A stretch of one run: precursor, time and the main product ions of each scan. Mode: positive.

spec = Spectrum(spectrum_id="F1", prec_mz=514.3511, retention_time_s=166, masses=[514.3513, 512.3354, 484.3373, 392.1161, 180.1005, 393.1257, 496.3443, 485.3526, 319.0880, 187.1120, 183.1178, 497.3347, 494.3219, 91.0559, 100.0785, 159.1169, 498.3424, 191.1384, 163.1187, 181.1083, 347.1224, 147.1143], heights=[999, 446, 84, 78, 36, 34, 26, 23, 18, 18, 17, 15, 14, 12, 12, 12, 12, 12, 11, 11, 11, 11])

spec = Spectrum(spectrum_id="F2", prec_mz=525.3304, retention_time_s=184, masses=[400.2473, 217.1584, 235.1687, 401.2519, 166.0872, 168.1026, 293.1850, 328.1898, 344.1831, 402.2513, 382.2350, 185.1365, 291.1707, 218.1622, 236.1729, 275.1742, 525.3359, 169.1034, 327.1705, 179.0967, 326.1756, 134.0684], heights=[999, 428, 347, 331, 191, 166, 115, 92, 84, 84, 74, 47, 47, 46, 43, 41, 41, 33, 32, 31, 29, 28])

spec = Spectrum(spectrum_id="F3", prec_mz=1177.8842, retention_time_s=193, masses=[357.2800, 358.2826, 375.2892, 785.5920, 339.2685, 786.5950, 376.2924, 359.2843, 767.5808, 393.2983, 787.5962, 340.2710], heights=[999, 206, 143, 89, 49, 45, 33, 23, 17, 13, 12, 12])

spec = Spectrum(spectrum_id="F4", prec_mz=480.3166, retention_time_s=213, masses=[480.3182, 149.0977, 177.0895, 164.0797, 364.2273, 263.2004, 145.1002, 194.0754, 175.0522, 150.0985, 183.1138, 185.1327, 104.1065, 109.1022, 150.1359, 155.0079, 350.2752, 463.2787, 201.1698, 220.0912, 464.2694, 177.1690], heights=[999, 256, 186, 182, 154, 150, 147, 144, 141, 138, 138, 138, 134, 134, 131, 131, 131, 131, 128, 128, 128, 125])

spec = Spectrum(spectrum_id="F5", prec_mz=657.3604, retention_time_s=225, masses=[207.0049, 317.0622, 173.0217, 243.0253, 109.0276, 98.9836, 225.0170, 171.0086, 127.0399, 245.0459, 183.0060, 281.0392, 155.0106, 655.4155, 140.9963, 116.9935, 183.0623, 299.0518, 637.3856, 208.0071, 357.2582, 174.0236], heights=[999, 329, 327, 310, 285, 255, 252, 204, 198, 198, 161, 161, 143, 111, 107, 96, 80, 75, 75, 74, 74, 68])

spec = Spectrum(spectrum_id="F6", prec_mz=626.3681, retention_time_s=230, masses=[623.0319, 624.0330, 292.2972, 541.0125, 540.0038, 478.9911, 286.0704, 624.3837, 293.3021, 622.0148, 535.3112, 413.9741, 310.3054, 140.0687, 476.9804, 207.0064, 353.2377, 294.3104, 395.9746, 404.2199, 457.2062, 456.9826], heights=[999, 367, 305, 148, 114, 106, 102, 85, 74, 74, 72, 71, 68, 65, 62, 58, 56, 54, 52, 52, 52, 51])

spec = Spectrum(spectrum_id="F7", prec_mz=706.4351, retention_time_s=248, masses=[204.0859, 126.0538, 184.0735, 138.0540, 186.0759, 168.0653, 144.0655, 185.0778, 205.0908, 169.0727, 140.0598, 139.0614, 209.0830, 509.8239, 204.0449, 127.0546, 97.0302, 622.0317, 186.1340, 359.9833, 187.0775, 647.3738], heights=[999, 587, 560, 451, 364, 268, 257, 138, 77, 76, 64, 59, 58, 58, 57, 55, 53, 52, 50, 48, 47, 47])

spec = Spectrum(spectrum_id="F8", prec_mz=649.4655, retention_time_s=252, masses=[649.4636, 335.2148, 155.0135, 337.2311, 647.5049, 109.1024, 141.0443, 110.0718, 355.2739, 310.1942, 137.0023, 229.0403, 277.1796, 116.9946, 165.1196, 647.4065, 240.1603, 407.2563, 453.1869, 141.0987, 152.0762, 159.1132], heights=[999, 186, 132, 97, 86, 78, 75, 71, 71, 68, 64, 64, 64, 59, 59, 59, 57, 57, 57, 56, 56, 56])

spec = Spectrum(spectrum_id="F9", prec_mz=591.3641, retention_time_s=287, masses=[591.3656, 525.3322, 491.3496, 343.1651, 441.2898, 541.8076, 203.1225, 259.1521, 215.1850, 311.1490, 86.0956, 149.0221, 167.0382, 103.0506, 442.8119, 121.1053, 217.1972, 253.2037, 572.3555, 574.2913, 588.2671, 371.3115], heights=[999, 148, 131, 122, 122, 106, 103, 98, 96, 94, 89, 89, 89, 87, 82, 80, 80, 77, 77, 77, 77, 75])

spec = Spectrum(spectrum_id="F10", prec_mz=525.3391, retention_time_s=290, masses=[525.3409, 184.0707, 95.0882, 104.1083, 88.0412, 185.0594, 99.0829, 227.1727, 150.0577, 271.2834, 332.1570, 457.3296, 249.9293, 199.0759, 185.0377, 122.0957, 180.0006, 283.2775, 458.3820, 161.1295, 342.2788, 408.2012], heights=[999, 279, 88, 85, 81, 69, 66, 64, 63, 63, 63, 63, 61, 59, 56, 54, 54, 54, 54, 52, 52, 51])

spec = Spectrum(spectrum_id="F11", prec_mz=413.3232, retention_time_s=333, masses=[413.3215, 81.0694, 145.1005, 137.1317, 177.0842, 233.0843, 390.2769, 150.1450, 191.1080, 219.1752, 203.1394, 239.2352, 195.0169, 123.1165, 133.0949, 159.1181, 163.1550, 199.1431, 95.0862, 119.0856, 135.0780, 161.1373], heights=[999, 112, 110, 105, 98, 98, 98, 96, 96, 96, 93, 93, 86, 84, 84, 81, 81, 81, 79, 79, 76, 76])

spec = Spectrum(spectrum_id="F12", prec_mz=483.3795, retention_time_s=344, masses=[483.3764, 481.3599, 453.3803, 286.2212, 229.0766, 156.9504, 465.3476, 146.0618, 231.1761, 176.8512, 219.1706, 321.2049, 480.4113, 357.2509, 375.1824], heights=[999, 246, 124, 100, 89, 82, 82, 80, 80, 71, 71, 71, 58, 49, 44])

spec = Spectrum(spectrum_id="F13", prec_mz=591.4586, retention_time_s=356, masses=[591.4578, 293.2076, 321.2395, 292.2956, 322.2411, 293.1733, 117.0678, 145.1031, 294.2105, 264.2793, 184.0980, 193.0283, 236.2322, 180.0968, 254.2768, 463.3925, 209.1234, 313.0910, 321.1777, 432.3006, 124.9927, 252.2704], heights=[999, 208, 156, 90, 80, 79, 62, 62, 60, 57, 48, 48, 48, 46, 46, 46, 42, 42, 42, 42, 37, 37])

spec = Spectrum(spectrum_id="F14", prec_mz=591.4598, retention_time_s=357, masses=[591.4564, 321.2361, 293.2074, 236.2396, 280.2049, 173.1343, 215.1241, 292.3069, 190.0985, 301.1079, 104.1045, 179.1440, 343.1615, 293.3218, 184.0737, 293.2827, 181.1272, 289.1453, 310.3101, 338.3482, 576.5652, 264.2838], heights=[999, 256, 200, 50, 45, 43, 40, 40, 39, 38, 36, 36, 36, 35, 34, 33, 32, 32, 32, 32, 32, 29])

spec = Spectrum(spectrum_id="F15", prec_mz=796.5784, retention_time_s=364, masses=[184.0733, 146.9814, 538.5168, 185.0790, 613.5142, 796.5884, 350.2418, 592.5349, 599.4964, 599.5305, 577.5217, 625.5147, 149.0977, 613.4805, 591.5181, 111.1210, 232.1824, 599.1015, 738.5233, 179.1786, 123.1232, 264.2628], heights=[999, 428, 205, 192, 160, 121, 117, 117, 117, 107, 104, 96, 92, 89, 85, 83, 75, 75, 75, 72, 70, 70])

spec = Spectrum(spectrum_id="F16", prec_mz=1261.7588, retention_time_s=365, masses=[366.1397, 204.0859, 186.0767, 367.1409, 572.5245, 205.0862, 554.5053, 368.1384, 138.0532, 126.0532, 187.0786, 723.4939, 783.5182, 84.0440, 127.0406, 171.0835, 201.1039, 206.0912, 207.0981, 368.0989, 556.5443, 782.5638], heights=[999, 649, 363, 241, 121, 89, 74, 63, 61, 59, 55, 42, 37, 36, 34, 34, 34, 34, 34, 34, 34, 34])

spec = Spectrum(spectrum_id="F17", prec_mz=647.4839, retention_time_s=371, masses=[337.2340, 647.4909, 338.2358, 333.2368, 334.2497, 79.0561, 197.1391, 147.1178, 503.2850, 86.0992, 344.2083, 155.1022, 262.2516, 283.2846, 644.5361, 203.0090, 335.2578, 415.2440, 592.5589, 145.1078, 264.2645, 338.1027], heights=[999, 216, 176, 125, 86, 82, 82, 65, 63, 62, 62, 58, 58, 58, 58, 57, 55, 55, 55, 53, 53, 53])

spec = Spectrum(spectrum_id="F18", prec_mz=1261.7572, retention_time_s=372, masses=[366.1404, 204.0871, 186.0758, 367.1422, 168.0638, 554.5128, 138.0546, 144.0652, 572.5206, 205.0927, 782.5716, 126.0523, 127.0429, 187.0807, 723.4763, 230.0149, 573.5069, 229.1338, 365.0603, 147.0574, 66.9976, 298.7283], heights=[999, 671, 447, 232, 88, 81, 77, 75, 74, 70, 59, 57, 49, 43, 38, 35, 34, 31, 30, 30, 29, 29])

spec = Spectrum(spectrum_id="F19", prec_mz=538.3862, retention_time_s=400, masses=[400.2824, 258.1841, 372.2520, 401.2872, 230.1561, 228.1388, 229.1418, 356.2214, 217.1469, 402.2946, 286.2162, 259.1905, 522.5195, 284.2946, 264.2672, 371.2461, 386.2694, 230.1316, 287.2144, 256.1669, 242.1593, 298.1920], heights=[999, 574, 303, 223, 213, 166, 130, 127, 119, 117, 113, 106, 80, 77, 69, 69, 67, 66, 63, 62, 59, 59])

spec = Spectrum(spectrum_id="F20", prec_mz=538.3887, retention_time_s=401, masses=[258.1832, 400.2845, 372.2517, 282.2740, 259.1850, 284.2919, 228.1408, 230.1532, 522.5179, 260.1968, 357.1970, 242.1540, 256.2623, 264.2628, 231.1574, 266.2826, 353.1663, 127.0744, 373.2476, 123.1167, 202.1175, 399.2588], heights=[999, 321, 256, 108, 107, 93, 91, 84, 79, 78, 73, 68, 63, 62, 60, 54, 53, 49, 48, 44, 44, 44])

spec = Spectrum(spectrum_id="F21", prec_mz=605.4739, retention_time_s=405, masses=[605.4743, 307.2231, 321.2409, 308.2265, 322.2428, 307.1628, 109.0963, 217.1911, 112.0761, 603.1689, 603.4389, 202.1244, 152.1061, 125.0955, 227.1908, 588.5958, 248.1131, 603.3499, 184.0671, 506.2828, 87.0461, 320.7554], heights=[999, 280, 143, 79, 43, 17, 13, 13, 13, 13, 12, 12, 12, 11, 11, 11, 11, 11, 10, 10, 10, 10])

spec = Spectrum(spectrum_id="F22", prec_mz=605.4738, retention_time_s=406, masses=[605.4720, 307.2228, 321.2384, 308.2249, 322.2421, 184.0687, 309.2300, 111.1084, 147.1177, 224.2377, 218.2034, 230.1597, 588.6145, 161.1315, 364.3113, 350.2901, 240.2682, 602.4492, 255.2817, 321.1817, 590.6130, 602.5065], heights=[999, 272, 153, 71, 49, 27, 25, 19, 19, 18, 17, 17, 16, 16, 15, 15, 14, 13, 12, 12, 11, 11])

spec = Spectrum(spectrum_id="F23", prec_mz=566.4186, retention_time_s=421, masses=[286.2166, 400.2846, 287.2188, 401.2862, 230.1530, 228.1367, 217.1435, 384.2542, 382.2710, 288.2173, 357.2300, 402.2957, 371.2471, 385.2669, 266.2850, 551.3848, 355.2530, 242.1589, 372.2472, 282.2797, 548.5324, 258.1858], heights=[999, 778, 251, 248, 135, 122, 74, 69, 57, 47, 46, 46, 44, 38, 36, 36, 35, 35, 34, 34, 33, 32])

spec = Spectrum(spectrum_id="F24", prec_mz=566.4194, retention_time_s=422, masses=[286.2156, 400.2823, 287.2188, 401.2867, 230.1556, 228.1390, 229.1465, 217.1455, 310.3128, 243.1644, 428.3132, 282.2735, 288.2171, 284.2863, 382.2679, 385.2583, 402.2930, 215.1349, 356.2220, 372.2492, 270.1872, 384.2588], heights=[999, 644, 235, 194, 137, 130, 125, 117, 86, 83, 77, 76, 75, 68, 68, 64, 64, 60, 55, 54, 53, 53])

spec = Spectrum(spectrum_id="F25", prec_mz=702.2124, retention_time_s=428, masses=[184.0733, 355.0706, 299.0598, 225.0391, 223.0626, 285.0093, 167.0548, 359.0247, 432.0900, 149.0455, 226.0365, 429.0834, 371.1074, 281.0531, 358.9744, 373.0842, 221.0852, 95.0863, 147.0647, 224.0638, 303.0174, 341.0180], heights=[999, 480, 296, 294, 280, 180, 169, 142, 131, 123, 112, 112, 110, 105, 105, 103, 99, 92, 92, 92, 92, 92])

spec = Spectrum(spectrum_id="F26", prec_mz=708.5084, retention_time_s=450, masses=[184.0734, 495.2640, 551.3243, 607.3918, 496.2741, 663.4495, 552.3300, 664.4535, 608.3969, 278.1950, 117.0894, 607.3074, 185.0797, 541.3625, 706.4977, 275.2666, 495.1517, 186.0408, 687.4564, 218.0017, 312.3409, 278.1718], heights=[999, 539, 483, 439, 252, 250, 243, 229, 161, 156, 121, 117, 114, 96, 91, 84, 84, 82, 79, 77, 77, 70])

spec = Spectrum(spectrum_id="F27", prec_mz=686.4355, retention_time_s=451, masses=[686.4363, 331.2029, 666.6320, 561.6341, 565.4579, 553.3317, 164.0746, 265.2526, 313.2727, 305.1642, 300.2897, 292.2619, 215.1735, 283.2798, 669.6587, 441.2093, 152.0838, 187.1583, 554.3456, 559.5077, 264.2685, 313.2325], heights=[999, 82, 67, 65, 64, 61, 59, 55, 55, 53, 52, 50, 49, 49, 49, 47, 46, 46, 46, 46, 39, 35])

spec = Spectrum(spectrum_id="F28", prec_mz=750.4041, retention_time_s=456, masses=[709.3810, 711.3764, 710.3840, 184.0728, 185.0778, 712.3859, 545.3685, 613.4341, 611.5438, 211.0806, 694.3579, 713.3823, 329.2024, 571.3321, 607.4071, 653.6782, 318.3030, 184.0387, 253.1510, 547.0119, 661.1635, 111.1148], heights=[999, 614, 516, 420, 147, 139, 115, 104, 101, 98, 96, 96, 93, 93, 93, 93, 90, 87, 87, 87, 87, 85])

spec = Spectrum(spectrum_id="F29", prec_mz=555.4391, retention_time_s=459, masses=[219.1740, 220.1781, 268.2992, 203.1405, 207.0266, 215.1183, 536.5458, 553.3033, 219.2208, 300.2781, 431.3574, 190.0931, 285.2240, 534.5043, 133.0876, 301.0562, 299.3311, 121.0879, 303.0324, 440.2643, 270.2803, 269.3111], heights=[999, 138, 97, 79, 53, 51, 51, 49, 48, 48, 48, 46, 46, 46, 45, 45, 44, 42, 42, 42, 41, 35])

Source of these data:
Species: Mus musculus
Instrument: impact
Sample: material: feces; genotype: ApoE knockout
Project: ApoE-Knockout Mice Hypoxia Antibiotics
MassIVE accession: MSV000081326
